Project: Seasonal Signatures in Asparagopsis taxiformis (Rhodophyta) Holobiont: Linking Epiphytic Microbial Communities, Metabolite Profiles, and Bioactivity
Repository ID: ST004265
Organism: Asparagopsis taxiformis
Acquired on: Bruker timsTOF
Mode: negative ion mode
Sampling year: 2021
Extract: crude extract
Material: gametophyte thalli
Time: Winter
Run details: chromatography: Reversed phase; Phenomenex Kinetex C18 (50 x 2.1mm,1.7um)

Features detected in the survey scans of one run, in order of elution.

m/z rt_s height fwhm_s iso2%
456.744 284 2.1e3 9 -
288.819 284 1.9e3 5 -
179.035 285 1.9e3 10 -
294.909 286 5.3e3 17 -
452.748 286 1.9e3 11 -
280.828 287 1.5e3 6 -
336.754 288 3.2e3 19 -
340.751 288 2.0e3 25 -
458.789 289 2.9e3 31 -
322.758 289 1.6e3 11 -
498.619 289 1.4e3 9 -
294.762 290 5.0e3 20 -
180.827 290 4.2e3 162 -
362.751 290 3.1e3 20 -
368.745 290 3.1e3 19 -
290.767 290 2.1e3 23 -
460.786 290 2.0e3 35 -
296.760 290 1.9e3 15 -
500.617 290 1.6e3 4 -
334.756 290 1.3e3 4 -
299.045 290 1.2e3 5 -
100.986 290 1.2e3 9 -
338.752 291 3.7e3 19 -
320.759 291 1.4e3 12 -
502.737 295 2.0e3 21 -
504.736 296 1.8e3 31 -
144.965 297 1.7e3 73 -
208.924 297 1.5e3 9 -
206.926 299 2.3e3 12 -
352.821 299 1.7e3 6 -
400.868 299 1.3e3 11 -
462.709 301 1.2e3 5 -
181.135 303 4.9e3 9 -
284.815 303 4.3e3 84 -
192.897 303 2.4e3 46 -
402.833 304 2.3e3 8 -
190.899 304 2.0e3 50 -
374.835 304 1.9e3 5 -
299.045 304 1.8e3 18 -
162.901 304 1.6e3 14 -
120.910 304 1.2e3 9 -
300.791 306 5.6e3 8 -
334.726 306 5.3e3 12 -
332.727 306 5.2e3 12 -
616.543 306 5.1e3 8 -
618.541 306 4.9e3 8 -
548.554 306 4.6e3 8 -
494.642 306 4.2e3 12 -
542.560 306 4.0e3 9 -
488.647 306 3.9e3 11 -
318.743 306 3.8e3 9 -
320.741 306 3.7e3 8 -
416.663 306 3.7e3 17 -
572.553 306 3.0e3 11 -
574.551 306 2.8e3 8 -
210.888 307 3.5e3 13 -
422.657 307 2.9e3 28 -
456.638 307 2.5e3 9 -
570.555 307 1.9e3 10 -
464.630 307 1.7e3 7 -
362.735 309 3.5e3 19 -
392.802 309 2.7e3 12 -
363.156 309 2.0e3 11 -
138.940 310 3.6e3 9 -
390.805 310 3.4e3 13 -
126.922 310 2.6e3 6 -
372.795 310 2.4e3 12 -
124.924 310 1.8e3 7 -
388.807 310 1.6e3 9 -
140.938 312 3.6e3 9 -
462.710 312 2.9e3 6 -
254.889 312 2.8e3 6 -
202.899 312 2.8e3 11 -
204.897 312 2.7e3 13 -
274.754 312 2.6e3 6 -
349.202 312 2.5e3 23 -
222.871 312 1.8e3 6 -
374.792 312 1.6e3 9 -
460.712 313 3.9e3 8 -
350.775 313 2.3e3 8 -
261.060 313 1.6e3 25 -
326.766 315 4.1e3 9 -
366.837 315 3.1e3 8 -
368.834 315 2.3e3 10 -
320.773 317 5.2e3 9 -
238.754 317 3.3e3 13 -
406.634 317 3.1e3 9 -
221.067 317 2.4e3 31 -
478.618 317 2.1e3 14 -
480.617 317 1.8e3 7 -
410.787 318 4.8e3 8 -
412.784 318 4.7e3 8 -
240.752 318 3.4e3 13 -
333.146 318 3.1e3 13 -
408.631 318 2.7e3 9 -
298.839 318 2.6e3 12 -
508.572 318 2.5e3 7 -
404.636 318 2.0e3 7 -
100.986 320 1.1e3 12 -
284.796 322 4.1e3 10 -
292.805 322 3.8e3 8 -
412.668 322 2.6e3 7 -
315.135 323 2.9e3 13 -
331.131 323 2.8e3 13 -
540.543 323 2.8e3 6 -
538.545 323 2.3e3 6 -
178.844 323 1.4e3 24 -
440.182 326 3.5e3 9 -
313.120 326 3.2e3 12 -
498.126 326 2.3e3 8 -
494.633 328 5.6e3 9 -
310.771 328 3.4e3 6 -
312.768 328 2.6e3 6 -
347.125 328 2.1e3 6 -
402.805 328 2.0e3 7 -
315.158 329 4.4e3 6 -
345.146 329 2.1e3 7 -
188.906 331 2.9e3 62 -
226.832 331 1.4e3 26 -
222.915 331 1.3e3 16 -
343.250 332 1.9e3 8 -
498.589 333 3.8e3 5 -
717.491 333 2.3e3 7 -
309.171 333 2.2e3 10 -
412.668 333 2.1e3 5 -
120.910 333 1.2e3 14 -
640.510 335 4.4e3 9 -
644.507 335 4.3e3 9 -
333.207 335 4.2e3 9 -
671.504 335 2.5e3 8 -
719.490 335 2.2e3 7 -
638.513 335 2.0e3 7 -
304.788 335 1.8e3 7 -
669.506 335 1.7e3 7 -
442.679 336 4.8e3 7 -
456.729 336 4.0e3 7 -
454.732 336 3.4e3 7 -
444.676 336 3.1e3 6 -
440.680 336 2.9e3 7 -
458.728 336 1.9e3 5 -
646.505 336 1.8e3 5 -
282.844 336 1.7e3 6 -
397.819 336 1.2e3 5 -
688.497 337 3.7e3 7 -
690.494 337 3.3e3 7 -
673.502 337 1.6e3 7 -
221.085 338 3.8e3 9 -
450.682 338 2.1e3 5 -
452.679 338 2.0e3 5 -
400.868 338 1.7e3 36 -
588.732 339 2.7e3 6 -
162.960 339 1.6e3 34 -
312.915 339 1.5e3 55 -
228.932 340 4.2e3 145 -
424.766 340 2.4e3 4 -
329.151 340 1.9e3 7 -
260.143 340 1.7e3 4 -
201.026 340 1.3e3 15 -
206.950 341 3.5e3 138 -
375.102 341 1.7e3 4 -
100.986 341 1.5e3 33 -
442.642 342 5.2e3 7 -
492.633 342 4.9e3 8 -
382.856 342 2.3e3 6 -
490.628 344 1.7e3 6 -
327.136 345 2.4e3 7 -
244.828 345 1.3e3 13 -
456.658 346 5.6e3 7 -
462.652 346 5.0e3 7 -
380.746 346 4.6e3 6 -
676.632 346 4.1e3 6 -
678.629 346 3.2e3 6 -
378.748 346 2.5e3 5 -
332.759 346 2.3e3 7 -
465.704 347 4.7e3 12 -
463.705 347 3.8e3 11 -
524.633 347 3.0e3 6 -
313.120 347 3.0e3 7 -
526.631 347 2.0e3 6 -
138.875 347 1.8e3 94 -
545.724 349 3.8e3 5 -
468.658 349 3.1e3 6 -
547.722 349 3.0e3 5 -
280.878 349 2.6e3 5 -
543.726 349 2.6e3 5 -
431.048 349 1.9e3 5 -
184.864 349 1.7e3 38 -
466.659 349 1.5e3 6 -
228.813 350 4.6e3 146 -
282.875 350 3.2e3 6 -
397.818 350 2.7e3 8 -
335.223 350 2.6e3 10 -
214.835 350 1.5e3 41 -
114.896 350 1.3e3 29 -
324.728 351 4.0e3 117 -
253.093 351 1.9e3 86 -
471.651 354 4.3e3 7 -
473.649 354 3.2e3 7 -
469.653 354 2.5e3 5 -
122.968 355 3.8e3 137 -
580.593 355 2.3e3 6 -
578.594 355 2.2e3 6 -
332.721 355 1.9e3 48 -
140.978 357 1.6e3 42 -
230.811 358 4.6e3 121 -
226.874 358 1.3e3 14 -
486.641 360 2.7e3 6 -
326.766 361 4.3e3 10 -
304.805 361 1.7e3 18 -
204.914 361 1.7e3 56 -
224.878 363 2.6e3 76 -
804.527 363 2.4e3 10 -
222.880 363 2.2e3 58 -
242.844 363 2.2e3 6 -
802.528 363 2.1e3 15 -
328.764 363 1.8e3 21 -
171.139 365 5.5e3 7 -
290.790 365 5.5e3 7 -
451.633 365 2.9e3 10 -
334.739 367 2.5e3 7 -
328.746 367 2.3e3 13 -
120.910 367 1.5e3 29 -
456.658 367 1.4e3 12 -
265.181 370 1.6e3 14 -
676.409 374 5.4e3 9 -
678.406 374 3.8e3 10 -
672.412 374 3.6e3 9 -
178.844 374 3.5e3 10 -
180.842 374 3.4e3 9 -
206.155 374 3.3e3 9 -
722.397 374 2.7e3 12 -
720.398 374 2.1e3 10 -
656.488 376 4.1e3 11 -
612.495 376 3.6e3 13 -
654.489 376 3.5e3 10 -
610.497 376 3.3e3 10 -
658.484 376 3.1e3 11 -
440.660 376 2.8e3 11 -
298.740 376 2.6e3 6 -
266.808 376 2.2e3 12 -
724.393 376 2.0e3 11 -
438.662 376 1.9e3 9 -
442.658 376 1.4e3 7 -
624.485 377 5.8e3 8 -
490.596 377 5.6e3 10 -
292.192 377 5.0e3 6 -
153.128 377 3.7e3 6 -
222.817 377 1.7e3 12 -
664.479 379 3.5e3 9 -
668.475 379 3.1e3 10 -
241.218 379 2.1e3 26 -
666.477 380 5.4e3 8 -
522.551 380 4.6e3 4 -
228.932 380 3.4e3 45 -
456.640 380 2.9e3 5 -
172.911 380 1.2e3 7 -
269.213 381 3.5e3 11 -
223.028 381 1.9e3 4 -
638.987 381 1.3e3 11 -
206.950 382 2.7e3 40 -
714.579 383 2.7e3 5 -
712.581 384 1.8e3 4 -
312.914 384 1.2e3 8 -
103.004 385 1.3e3 8 -
136.878 386 1.5e3 16 -
100.986 386 1.2e3 9 -
370.260 387 1.8e3 4 -
134.985 388 3.8e3 5 -
670.956 388 2.2e3 16 -
668.958 388 2.2e3 14 -
267.197 388 2.1e3 7 -
334.897 388 1.8e3 19 -
138.875 389 1.6e3 39 -
277.184 390 5.8e3 16 -
744.486 390 2.9e3 5 -
742.487 390 2.1e3 5 -
669.316 391 5.8e3 5 -
228.813 391 4.1e3 38 -
294.904 391 1.9e3 33 -
527.253 392 3.0e3 7 -
416.848 393 2.0e3 4 -
271.228 395 2.4e3 11 -
293.212 395 2.1e3 11 -
294.763 396 1.7e3 54 -
226.832 396 1.6e3 25 -
622.993 398 2.9e3 16 -
228.833 398 2.6e3 21 -
589.032 398 2.5e3 14 -
232.869 398 2.2e3 22 -
330.762 398 1.8e3 95 -
145.051 399 4.9e3 6 -
425.158 399 4.6e3 6 -
370.675 399 4.5e3 72 -
465.093 399 2.2e3 6 -
337.146 399 2.1e3 7 -
624.990 399 1.9e3 26 -
184.883 399 1.7e3 7 -
170.885 399 1.6e3 8 -
276.819 399 1.6e3 9 -
513.079 401 2.3e3 6 -
218.872 401 1.8e3 28 -
259.192 401 1.6e3 30 -
274.821 401 1.3e3 7 -
298.239 402 5.9e3 5 -
586.518 402 5.7e3 5 -
588.517 402 5.2e3 5 -
426.666 402 5.0e3 8 -
344.759 402 5.0e3 5 -
584.520 402 4.9e3 5 -
346.757 402 4.2e3 6 -
218.831 402 3.8e3 50 -
442.678 402 2.2e3 6 -
317.212 402 1.8e3 14 -
172.883 402 1.8e3 9 -
128.933 402 1.2e3 13 -
374.671 403 4.4e3 63 -
214.835 403 4.2e3 48 -
122.968 403 3.5e3 72 -
263.133 404 5.6e3 6 -
214.894 404 3.2e3 6 -
141.017 404 1.8e3 119 -
291.200 405 5.7e3 12 -
212.897 405 2.5e3 6 -
292.765 405 1.6e3 60 -
295.228 407 5.0e3 7 -
184.864 407 1.6e3 35 -
323.168 407 1.2e3 11 -
289.073 408 4.9e3 6 -
539.272 408 3.8e3 5 -
767.407 408 3.0e3 5 -
321.207 409 2.5e3 5 -
670.972 410 1.9e3 11 -
166.892 410 1.2e3 18 -
323.223 412 5.8e3 5 -
594.964 412 5.5e3 7 -
276.141 412 2.8e3 12 -
702.919 413 4.9e3 12 -
563.269 413 3.8e3 7 -
457.125 413 3.6e3 7 -
413.077 413 3.0e3 8 -
784.843 413 2.8e3 13 -
258.844 413 2.8e3 8 -
786.841 413 2.4e3 12 -
433.164 413 1.8e3 6 -
706.915 413 1.5e3 7 -
168.888 413 1.5e3 29 -
435.143 415 3.8e3 7 -
415.074 415 2.7e3 6 -
369.171 415 2.6e3 6 -
461.063 415 2.0e3 6 -
260.841 415 1.5e3 8 -
378.707 416 5.0e3 46 -
208.829 416 4.4e3 48 -
247.170 416 3.0e3 6 -
206.831 418 4.4e3 49 -
283.148 419 4.5e3 7 -
830.830 419 4.1e3 21 -
878.816 419 2.3e3 21 -
676.507 419 1.5e3 20 -
832.828 421 5.0e3 22 -
305.215 421 4.2e3 13 -
630.518 421 3.5e3 29 -
319.228 421 2.4e3 13 -
626.523 421 2.0e3 34 -
212.838 421 1.8e3 25 -
422.697 423 4.8e3 28 -
628.521 423 3.9e3 34 -
317.213 423 1.9e3 11 -
502.605 423 1.7e3 32 -
705.293 425 4.4e3 7 -
420.700 425 3.3e3 29 -
246.826 425 2.9e3 46 -
126.936 425 2.7e3 96 -
500.608 425 2.1e3 37 -
245.883 425 2.0e3 37 -
246.867 425 1.9e3 35 -
719.308 426 4.6e3 6 -
178.845 426 2.2e3 27 -
618.674 426 1.9e3 13 -
624.485 426 1.8e3 9 -
182.825 426 1.8e3 17 -
628.481 426 1.5e3 11 -
542.560 426 1.4e3 16 -
470.725 428 5.6e3 7 -
544.558 428 3.8e3 24 -
620.672 428 2.0e3 12 -
134.895 428 1.9e3 33 -
626.482 428 1.8e3 21 -
117.929 428 1.3e3 21 -
340.286 429 5.4e3 6 -
722.454 429 4.4e3 22 -
241.846 429 4.3e3 39 -
245.842 429 4.3e3 40 -
546.556 429 3.8e3 21 -
670.472 429 3.1e3 24 -
429.090 429 2.9e3 6 -
676.466 429 2.8e3 22 -
449.159 429 2.8e3 9 -
289.832 429 2.6e3 20 -
427.093 429 2.5e3 7 -
